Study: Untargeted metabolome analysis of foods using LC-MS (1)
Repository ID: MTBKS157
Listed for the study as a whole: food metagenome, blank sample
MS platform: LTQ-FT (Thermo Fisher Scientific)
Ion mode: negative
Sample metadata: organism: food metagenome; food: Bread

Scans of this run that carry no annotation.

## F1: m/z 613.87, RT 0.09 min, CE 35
> 548.47, 999

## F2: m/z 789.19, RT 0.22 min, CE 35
> 286.20, 999

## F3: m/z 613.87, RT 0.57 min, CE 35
> 547.79, 999

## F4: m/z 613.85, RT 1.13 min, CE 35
> 485.45, 999

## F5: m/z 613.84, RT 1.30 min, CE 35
> 612.78, 999

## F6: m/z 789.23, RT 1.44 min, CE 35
> 616.72, 999

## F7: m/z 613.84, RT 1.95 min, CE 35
> 407.58, 999

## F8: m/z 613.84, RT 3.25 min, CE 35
> 391.81, 999

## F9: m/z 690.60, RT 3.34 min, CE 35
> 233.41, 570
> 686.33, 999

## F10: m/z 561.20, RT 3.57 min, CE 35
> 322.45, 999

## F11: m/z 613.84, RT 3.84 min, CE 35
> 509.92, 999

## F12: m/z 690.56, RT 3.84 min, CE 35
> 226.64, 999

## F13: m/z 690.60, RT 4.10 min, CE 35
> 322.49, 999

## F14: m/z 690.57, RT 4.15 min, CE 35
> 232.78, 316
> 492.49, 999

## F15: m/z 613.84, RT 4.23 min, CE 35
> 241.85, 999

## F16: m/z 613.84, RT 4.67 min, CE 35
> 364.81, 999

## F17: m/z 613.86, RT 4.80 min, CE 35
> 542.86, 999

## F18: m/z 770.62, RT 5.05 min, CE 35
> 327.54, 82
> 336.38, 88
> 559.98, 252
> 590.92, 135
> 624.59, 58
> 626.66, 116
> 664.26, 215
> 680.77, 466
> 696.65, 999
> 702.57, 115
> 724.93, 98
> 726.89, 70
> 740.91, 152
> 752.95, 126
> 753.68, 236

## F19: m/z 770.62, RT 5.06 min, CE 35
> 462.00, 34
> 533.65, 40
> 624.61, 91
> 625.56, 292
> 681.64, 999
> 683.69, 41
> 724.99, 53
> 725.74, 129
> 726.41, 90
> 727.41, 223
> 753.33, 146
> 754.33, 34

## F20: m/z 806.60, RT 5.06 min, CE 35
> 623.14, 170
> 626.40, 155
> 658.84, 208
> 659.70, 122
> 660.64, 548
> 672.52, 135
> 676.92, 413
> 687.52, 112
> 702.45, 107
> 716.63, 938
> 717.50, 119
> 719.49, 223
> 732.59, 98
> 759.68, 75
> 760.78, 999
> 762.05, 690
> 762.75, 76
> 770.91, 67
> 784.27, 403
> 786.35, 54
> 788.41, 304

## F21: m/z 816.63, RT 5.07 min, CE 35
> 670.75, 557
> 728.68, 104
> 732.35, 212
> 742.71, 690
> 748.96, 289
> 760.38, 615
> 770.51, 999
> 771.11, 158
> 778.98, 505
> 786.30, 347
> 798.28, 115

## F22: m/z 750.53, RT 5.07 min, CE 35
> 336.24, 272
> 412.45, 206
> 424.96, 153
> 524.96, 131
> 552.79, 84
> 558.78, 98
> 563.84, 67
> 602.73, 246
> 604.93, 155
> 608.67, 161
> 627.72, 71
> 642.65, 388
> 644.32, 213
> 645.68, 215
> 658.18, 78
> 662.57, 98
> 674.51, 93
> 675.98, 486
> 676.72, 403
> 694.46, 84
> 702.87, 460
> 703.62, 347
> 704.56, 993
> 706.40, 368
> 714.71, 999
> 728.11, 168
> 733.08, 165
> 742.70, 181

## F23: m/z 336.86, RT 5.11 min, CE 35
> 146.92, 144
> 190.84, 999
> 262.86, 79
> 290.90, 38
> 292.89, 682

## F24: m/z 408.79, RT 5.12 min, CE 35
> 334.88, 66
> 364.84, 999

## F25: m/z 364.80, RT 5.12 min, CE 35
> 318.94, 36
> 320.84, 119
> 334.84, 999
> 352.81, 222

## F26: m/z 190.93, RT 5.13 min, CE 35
> 146.85, 999

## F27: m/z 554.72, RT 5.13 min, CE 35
> 364.97, 51
> 408.86, 294
> 464.47, 112
> 478.63, 38
> 479.83, 73
> 480.72, 999
> 498.01, 67
> 498.66, 95
> 508.00, 37
> 508.89, 77
> 509.96, 40
> 510.75, 87
> 536.75, 67

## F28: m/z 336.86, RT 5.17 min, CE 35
> 189.02, 54
> 190.97, 867
> 208.22, 37
> 222.94, 31
> 262.93, 443
> 267.17, 43
> 276.75, 46
> 279.35, 32
> 290.80, 298
> 292.20, 62
> 292.92, 999
> 295.11, 36
> 307.19, 43
> 318.98, 116

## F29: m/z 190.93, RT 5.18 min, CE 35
> 146.87, 999

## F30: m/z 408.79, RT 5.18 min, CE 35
> 135.88, 42
> 226.16, 107
> 234.36, 92
> 274.03, 60
> 281.08, 38
> 318.43, 188
> 333.83, 62
> 335.14, 66
> 349.89, 114
> 358.93, 164
> 362.81, 999
> 364.96, 586
> 381.04, 67
> 384.44, 46
> 385.49, 122
> 388.16, 112
> 389.98, 46
> 391.03, 51
> 408.55, 359

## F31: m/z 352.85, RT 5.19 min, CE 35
> 146.69, 40
> 187.16, 39
> 190.68, 49
> 218.89, 99
> 262.85, 999
> 264.85, 144
> 306.88, 142
> 308.96, 57
> 309.77, 49
> 334.69, 154

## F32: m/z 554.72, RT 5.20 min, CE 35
> 312.31, 188
> 400.34, 440
> 408.95, 142
> 463.75, 296
> 464.65, 239
> 466.76, 481
> 480.80, 538
> 494.09, 469
> 494.84, 400
> 504.35, 645
> 506.93, 172
> 508.64, 645
> 511.10, 999
> 518.84, 321
> 528.35, 425
> 531.17, 262
> 531.78, 235
> 535.94, 425
> 536.82, 370

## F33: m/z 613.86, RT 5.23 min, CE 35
> 506.45, 158
> 507.73, 183
> 513.94, 61
> 523.83, 252
> 525.21, 450
> 525.82, 91
> 537.88, 195
> 554.06, 69
> 554.96, 45
> 557.49, 172
> 566.79, 98
> 567.66, 909
> 569.78, 570
> 582.38, 999
> 586.95, 77
> 589.26, 697
> 590.20, 333
> 590.93, 572
> 595.82, 452
> 605.21, 78

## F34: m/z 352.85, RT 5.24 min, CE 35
> 190.75, 127
> 218.84, 54
> 262.89, 999
> 264.75, 130
> 307.05, 30
> 308.92, 182
> 322.74, 97
> 334.97, 67

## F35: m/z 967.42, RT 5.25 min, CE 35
> 518.57, 233
> 534.10, 202
> 921.68, 430
> 944.47, 718
> 948.72, 176
> 951.71, 999

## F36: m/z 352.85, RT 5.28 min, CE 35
> 190.95, 125
> 218.90, 57
> 262.92, 999
> 264.92, 189
> 265.86, 36
> 307.04, 121
> 308.97, 177
> 335.01, 244

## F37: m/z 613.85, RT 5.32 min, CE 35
> 431.33, 749
> 467.85, 245
> 480.13, 273
> 522.73, 415
> 524.01, 301
> 525.83, 649
> 551.73, 355
> 557.18, 270
> 567.89, 999
> 586.75, 362
> 595.86, 397

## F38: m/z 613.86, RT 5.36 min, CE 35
> 424.47, 340
> 465.82, 257
> 496.14, 403
> 526.11, 133
> 568.71, 498
> 572.64, 196
> 578.20, 182
> 586.76, 383
> 590.51, 207
> 595.63, 764
> 604.49, 999

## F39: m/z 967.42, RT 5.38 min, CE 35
> 727.85, 434
> 912.57, 313
> 922.12, 999
> 936.45, 439

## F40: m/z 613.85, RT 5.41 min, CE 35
> 224.85, 110
> 450.11, 239
> 477.94, 245
> 525.64, 277
> 529.69, 168
> 567.82, 999
> 577.80, 590

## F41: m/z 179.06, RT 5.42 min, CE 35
> 58.46, 52
> 70.95, 178
> 89.01, 66
> 92.87, 67
> 100.80, 211
> 105.96, 119
> 106.61, 36
> 116.93, 39
> 118.83, 159
> 121.04, 98
> 125.13, 64
> 128.97, 36
> 133.03, 98
> 134.96, 999
> 142.81, 178
> 149.10, 195
> 151.07, 419
> 161.09, 615

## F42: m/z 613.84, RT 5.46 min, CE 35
> 308.20, 129
> 358.17, 188
> 481.59, 999
> 496.15, 113
> 498.94, 101
> 523.62, 207
> 526.09, 311
> 537.53, 169
> 544.95, 453
> 551.41, 433
> 584.60, 120
> 591.46, 207
> 596.16, 163
> 604.26, 266

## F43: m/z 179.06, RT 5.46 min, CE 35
> 88.65, 162
> 90.78, 67
> 106.71, 95
> 107.91, 40
> 108.97, 45
> 112.92, 64
> 118.96, 65
> 123.06, 70
> 124.67, 35
> 132.80, 31
> 134.89, 999
> 136.99, 35
> 148.89, 105
> 150.90, 32
> 160.93, 214
> 163.94, 216

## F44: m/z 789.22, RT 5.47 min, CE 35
> 262.78, 999
> 641.02, 185
> 643.36, 490
> 653.79, 529
> 700.04, 959
> 701.07, 294
> 730.73, 827
> 736.36, 316
> 742.67, 347
> 765.66, 536
> 788.84, 248

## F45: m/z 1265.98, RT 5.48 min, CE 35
> 1106.06, 999

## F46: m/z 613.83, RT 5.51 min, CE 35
> 521.96, 221
> 523.35, 85
> 524.09, 161
> 525.60, 222
> 526.67, 188
> 542.80, 56
> 544.75, 200
> 545.88, 152
> 561.26, 271
> 567.80, 612
> 588.57, 151
> 590.99, 999

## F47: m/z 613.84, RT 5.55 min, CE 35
> 170.92, 224
> 287.77, 393
> 451.86, 656
> 470.06, 773
> 526.03, 563
> 554.72, 786
> 566.86, 634
> 567.94, 438
> 569.44, 999
> 570.69, 307
> 591.35, 443
> 604.21, 175
> 605.02, 643

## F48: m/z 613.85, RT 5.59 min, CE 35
> 370.02, 195
> 495.85, 111
> 521.78, 83
> 525.69, 595
> 530.80, 134
> 542.73, 360
> 548.35, 137
> 561.03, 223
> 567.57, 132
> 569.28, 999
> 575.26, 152
> 578.45, 654
> 581.45, 369
> 595.48, 184
> 596.80, 57
> 604.54, 109
> 605.36, 117

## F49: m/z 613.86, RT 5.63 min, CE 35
> 414.45, 207
> 525.78, 999
> 531.44, 84
> 539.01, 171
> 561.25, 356
> 577.38, 250
> 590.50, 699
> 594.89, 141
> 595.60, 267
> 596.92, 138
> 605.29, 546

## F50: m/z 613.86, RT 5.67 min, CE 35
> 419.31, 78
> 468.11, 191
> 498.06, 176
> 525.51, 166
> 526.14, 250
> 541.56, 230
> 551.93, 601
> 554.59, 354
> 567.36, 649
> 568.10, 999
> 590.10, 635
> 591.01, 220
> 595.38, 580
> 604.92, 653

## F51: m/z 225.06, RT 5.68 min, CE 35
> 86.58, 98
> 118.97, 42
> 151.06, 108
> 155.14, 72
> 163.27, 65
> 166.58, 184
> 179.07, 999
> 181.05, 329
> 182.86, 53
> 192.98, 98
> 195.13, 99
> 204.79, 198
> 205.39, 150
> 206.86, 896
